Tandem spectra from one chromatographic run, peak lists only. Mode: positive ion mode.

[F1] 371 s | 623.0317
125.969, 53
269.923, 42
287.937, 53
289.932, 85
290.915, 42
291.927, 42
311.936, 40
329.950, 45
331.945, 135
351.952, 98
353.947, 58
373.958, 44
393.964, 242
395.958, 46
413.971, 167
415.966, 134
455.983, 181
457.979, 71
475.990, 225
477.986, 413
478.981, 47
540.003, 999
541.006, 91
558.014, 308
623.031, 949

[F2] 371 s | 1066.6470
369.133, 37
1044.667, 38
1045.669, 22
1048.632, 96
1049.633, 65
1050.637, 28
1066.647, 999

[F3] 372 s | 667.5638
70.036, 96
115.062, 999
116.047, 213
116.064, 72
133.076, 63
141.044, 50
159.056, 73
237.207, 83
333.280, 110
351.292, 512
352.278, 330
353.282, 82
369.304, 358
370.309, 116
387.314, 86
667.564, 366

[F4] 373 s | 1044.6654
1041.588, 18
1044.664, 999

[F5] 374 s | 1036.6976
86.069, 134
199.164, 139
201.107, 109
227.160, 362
229.103, 161
328.176, 216
342.194, 182
352.239, 268
360.206, 125
370.252, 187
441.266, 457
442.268, 134
459.276, 110
465.328, 234
483.338, 331
484.343, 108
554.352, 198
578.414, 134
596.427, 296
597.429, 108
667.438, 114
685.451, 999
686.453, 393
695.494, 171
711.456, 121
923.609, 143
1018.688, 120
1036.698, 856

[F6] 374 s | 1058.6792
814.495, 7
1058.680, 999

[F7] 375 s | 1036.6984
86.069, 115
199.163, 117
201.106, 106
227.160, 269
229.104, 135
245.172, 126
328.178, 226
342.193, 163
352.240, 260
360.206, 112
370.251, 167
441.266, 461
442.268, 125
465.329, 211
483.339, 295
554.354, 168
578.416, 143
596.427, 292
597.429, 102
667.440, 108
685.451, 999
686.454, 390
687.458, 88
695.497, 147
711.457, 100
923.614, 119
1018.686, 122
1036.698, 805

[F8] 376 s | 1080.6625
397.217, 7
698.486, 6
729.411, 17
738.473, 18
1044.658, 8
1058.678, 40
1059.689, 34
1060.698, 6
1062.656, 40
1063.657, 44
1064.651, 15
1080.662, 999

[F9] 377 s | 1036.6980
86.069, 137
199.164, 137
201.107, 94
227.160, 328
229.103, 143
245.172, 128
328.177, 235
342.193, 151
352.241, 284
360.206, 125
370.251, 197
395.259, 89
441.266, 466
442.269, 110
465.328, 238
483.340, 306
554.353, 163
578.416, 149
596.427, 315
597.430, 107
667.439, 97
685.451, 999
686.454, 430
695.497, 143
711.457, 103
923.613, 144
1018.686, 106
1036.698, 839

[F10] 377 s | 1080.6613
729.417, 17
738.475, 21
983.661, 12
1058.667, 17
1059.679, 20
1062.640, 64
1063.648, 33
1064.668, 13
1076.653, 10
1080.661, 999

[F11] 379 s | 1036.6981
86.069, 137
199.164, 159
227.160, 348
229.103, 171
245.171, 126
328.178, 264
342.194, 149
352.241, 287
360.204, 122
370.251, 198
395.259, 113
441.266, 526
442.271, 125
465.328, 237
483.340, 333
484.344, 108
554.352, 174
572.364, 105
578.415, 157
596.427, 329
597.430, 117
667.440, 114
685.451, 999
686.454, 409
695.498, 135
711.455, 119
923.617, 117
1036.698, 691

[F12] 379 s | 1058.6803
707.432, 7
814.506, 6
1058.681, 999

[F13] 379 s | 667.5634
70.036, 56
115.062, 999
116.046, 141
116.065, 56
133.075, 63
141.044, 57
159.056, 87
237.208, 64
333.281, 126
351.292, 516
352.280, 293
353.279, 89
369.303, 482
370.306, 122
387.318, 47
667.562, 357

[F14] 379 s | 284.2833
83.058, 54
88.050, 79
95.060, 46
97.037, 42
100.051, 32
102.067, 116
109.075, 35
130.100, 46
134.073, 30
158.136, 50
240.253, 35
284.283, 999

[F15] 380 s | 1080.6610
729.413, 27
1062.649, 52
1063.654, 27
1080.662, 999

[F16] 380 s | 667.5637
70.036, 84
115.062, 999
116.047, 193
116.065, 61
133.074, 78
141.043, 42
159.058, 87
237.208, 61
333.280, 160
351.292, 481
352.279, 339
353.280, 93
369.303, 373
370.306, 101
387.313, 55
667.562, 399

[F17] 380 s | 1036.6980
199.164, 208
201.107, 130
227.161, 306
229.104, 129
245.173, 161
328.175, 286
342.194, 242
352.242, 346
360.205, 114
370.255, 130
441.266, 506
442.273, 140
455.280, 116
459.275, 173
465.331, 253
483.338, 426
484.339, 118
554.353, 203
578.416, 182
596.426, 406
685.451, 999
686.455, 408
695.495, 117
711.460, 131
923.603, 161
924.621, 121
1018.697, 160
1036.693, 820

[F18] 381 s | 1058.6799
707.437, 12
986.698, 7
1058.680, 999

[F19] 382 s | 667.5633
70.036, 83
115.062, 999
116.047, 166
116.065, 56
133.076, 49
159.057, 83
237.207, 54
333.281, 129
351.292, 511
352.280, 309
353.282, 68
369.303, 399
370.306, 125
387.315, 52
667.564, 382

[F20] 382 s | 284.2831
88.049, 116
100.051, 37
102.067, 125
111.056, 39
149.113, 38
284.283, 999

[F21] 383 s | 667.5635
70.036, 78
115.062, 999
116.047, 156
116.065, 70
133.075, 110
159.056, 101
237.207, 64
333.281, 154
334.284, 40
351.292, 518
352.279, 317
353.280, 88
369.303, 348
370.304, 126
387.313, 61
667.562, 390

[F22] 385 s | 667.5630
70.036, 63
115.063, 999
116.046, 158
116.065, 72
133.075, 82
141.044, 53
159.056, 82
237.208, 58
333.281, 120
351.292, 423
352.280, 343
353.282, 67
369.303, 330
370.306, 83
387.316, 43
667.563, 306

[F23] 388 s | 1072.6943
523.466, 28
711.526, 24
1072.697, 999

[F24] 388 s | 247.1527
83.032, 49
107.035, 118
120.058, 102
124.063, 999
148.067, 182
154.050, 46
165.092, 83

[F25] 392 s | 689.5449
115.062, 127
137.047, 519
359.296, 80
377.314, 76
378.295, 72
391.287, 262
392.284, 109
395.324, 95
575.454, 184
633.148, 83
672.508, 82
686.441, 614
686.958, 69
687.450, 239
689.547, 999

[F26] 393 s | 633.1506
357.063, 91
631.486, 68
633.150, 999

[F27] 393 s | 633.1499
158.942, 26
193.064, 30
224.051, 27
225.029, 30
299.055, 41
355.059, 48
356.063, 24
357.063, 30
360.021, 27
431.077, 30
630.409, 29
631.449, 30
633.151, 999

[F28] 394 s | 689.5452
115.062, 166
120.942, 47
137.046, 399
163.986, 58
374.260, 47
377.307, 115
378.296, 67
391.288, 179
392.291, 73
395.317, 126
505.351, 41
519.250, 52
523.471, 53
575.467, 164
576.465, 91
633.152, 47
686.446, 777
686.963, 130
687.454, 199
687.968, 37
689.544, 999

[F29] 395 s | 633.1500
73.017, 44
184.870, 31
223.048, 40
224.045, 24
225.032, 21
226.025, 20
227.026, 18
275.160, 16
284.999, 29
286.995, 25
299.052, 32
300.052, 23
301.048, 40
325.149, 17
329.241, 22
355.061, 25
356.064, 18
357.058, 53
361.019, 17
631.448, 39
631.499, 42
633.150, 999

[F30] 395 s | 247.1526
107.035, 120
120.056, 46
124.063, 999
125.068, 62
148.065, 306
165.095, 94

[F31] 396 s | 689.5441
115.062, 146
137.047, 270
377.308, 59
391.291, 120
392.293, 47
395.316, 89
575.465, 140
576.474, 72
686.445, 999
686.949, 437
687.458, 331
687.958, 84
689.542, 642

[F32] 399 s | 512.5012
228.218, 101
256.250, 999
257.253, 143
274.264, 117
283.252, 900
284.252, 296
512.500, 506

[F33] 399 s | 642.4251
123.017, 34
283.252, 38
639.401, 32
642.423, 999

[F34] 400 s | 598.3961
184.869, 45
283.251, 19
311.301, 28
312.326, 19
329.233, 27
595.337, 18
595.405, 20
596.597, 64
598.396, 999

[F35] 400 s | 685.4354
116.067, 38
120.944, 31
137.046, 213
391.290, 86
575.464, 67
672.520, 59
683.397, 40
683.465, 46
685.437, 999

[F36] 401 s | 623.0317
125.969, 45
269.925, 45
287.936, 55
289.932, 89
290.916, 53
329.950, 48
331.944, 136
333.940, 53
351.951, 96
373.956, 54
393.964, 266
395.959, 55
413.971, 160
415.967, 180
455.983, 210
457.981, 61
475.990, 249
477.986, 416
478.986, 57
540.004, 999
541.008, 96
558.015, 321
620.410, 120
620.911, 68
623.032, 961

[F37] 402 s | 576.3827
573.293, 16
573.452, 50
576.382, 999

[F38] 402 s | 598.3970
134.982, 28
165.031, 21
184.871, 42
269.234, 21
271.107, 21
311.286, 21
312.312, 40
393.142, 21
595.329, 28
595.377, 43
596.382, 22
596.592, 42
598.395, 999

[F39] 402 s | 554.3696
179.053, 21
209.069, 30
216.904, 34
283.107, 20
407.238, 20
550.621, 26
551.266, 18
551.363, 41
551.630, 455
552.637, 93
554.369, 999

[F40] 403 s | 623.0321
247.919, 44
269.924, 55
287.935, 59
289.931, 83
290.915, 54
311.938, 58
329.950, 48
331.945, 152
333.940, 50
351.951, 88
353.948, 57
373.959, 55
393.964, 248
395.962, 42
413.970, 146
415.966, 143
455.983, 237
457.978, 67
475.988, 246
477.986, 399
540.004, 999
541.006, 102
558.014, 341
623.032, 951

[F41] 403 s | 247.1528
107.036, 74
120.058, 47
124.063, 999
125.067, 71
148.066, 243
165.093, 105

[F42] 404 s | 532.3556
184.873, 34
200.931, 31
282.269, 47
361.185, 69
363.155, 32
377.183, 29
495.294, 353
529.401, 50
529.448, 45
530.346, 37
532.355, 999

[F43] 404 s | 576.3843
101.044, 28
102.103, 49
123.020, 27
184.866, 33
437.188, 23
573.308, 43
573.444, 81
576.383, 999

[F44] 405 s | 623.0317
125.969, 47
269.924, 50
287.936, 57
289.932, 81
290.917, 49
291.927, 50
311.936, 46
329.949, 55
331.944, 139
333.940, 43
349.956, 44
351.952, 89
353.946, 51
373.957, 43
391.965, 42
393.964, 232
395.961, 50
413.970, 165
415.966, 144
455.983, 218
457.979, 75
475.990, 259
477.985, 395
540.004, 999
541.007, 92
558.015, 312
623.032, 821

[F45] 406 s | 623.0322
245.923, 40
289.932, 64
290.915, 46
311.939, 41
331.944, 121
333.942, 41
351.953, 81
373.958, 43
393.964, 253
395.960, 47
413.971, 145
415.967, 121
455.983, 215
457.980, 65
475.990, 209
477.985, 357
478.987, 43
540.004, 999
541.005, 96
558.014, 322
623.032, 947

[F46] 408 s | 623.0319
269.925, 50
287.938, 40
289.932, 57
290.916, 45
331.944, 125
351.953, 83
353.947, 49
373.956, 60
393.964, 224
413.970, 141
415.967, 128
455.983, 177
457.978, 53
475.989, 223
477.986, 375
540.004, 999
541.007, 95
558.015, 295
623.032, 837

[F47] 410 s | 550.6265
172.961, 25
225.057, 26
281.121, 21
298.335, 50
547.437, 21
550.627, 999

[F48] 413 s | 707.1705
299.042, 24
356.067, 25
413.271, 45
495.260, 65
551.331, 60
607.386, 60
663.456, 54
704.559, 26
705.381, 63
705.472, 24
707.169, 999

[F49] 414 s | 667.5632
70.036, 59
115.062, 999
116.047, 192
116.064, 71
133.075, 66
159.056, 88
237.205, 64
333.282, 156
351.293, 565
352.280, 381
353.281, 88
369.303, 437
370.308, 116
387.313, 49
667.562, 441

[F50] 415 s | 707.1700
149.023, 14
223.047, 30
224.052, 14
225.034, 18
299.052, 29
301.054, 15
355.062, 21
356.057, 26
357.056, 32
358.065, 17
359.015, 23
361.022, 20
413.276, 40
414.278, 13
437.190, 16
495.265, 33
551.325, 57
552.329, 17
607.394, 36
663.453, 38
705.375, 23
705.487, 24
707.170, 999

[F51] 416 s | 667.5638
70.037, 87
115.063, 999
116.047, 192
116.065, 84
133.074, 46
159.055, 113
237.207, 52
333.281, 161
351.292, 543
352.280, 333
353.281, 92
369.303, 431
370.306, 114
387.314, 60
667.563, 425

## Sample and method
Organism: Roseomonas sp.
MS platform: impact HD
Preparation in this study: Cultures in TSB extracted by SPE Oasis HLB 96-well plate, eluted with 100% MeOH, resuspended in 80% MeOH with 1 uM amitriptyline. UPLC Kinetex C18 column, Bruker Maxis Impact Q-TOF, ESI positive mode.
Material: culture extract of skin isolate
Setting: human skin isolate
Extract: SPE HLB, 100% MeOH elution
Medium: TSB
Dataset: Human Skin Microbiome Isolates
Keywords: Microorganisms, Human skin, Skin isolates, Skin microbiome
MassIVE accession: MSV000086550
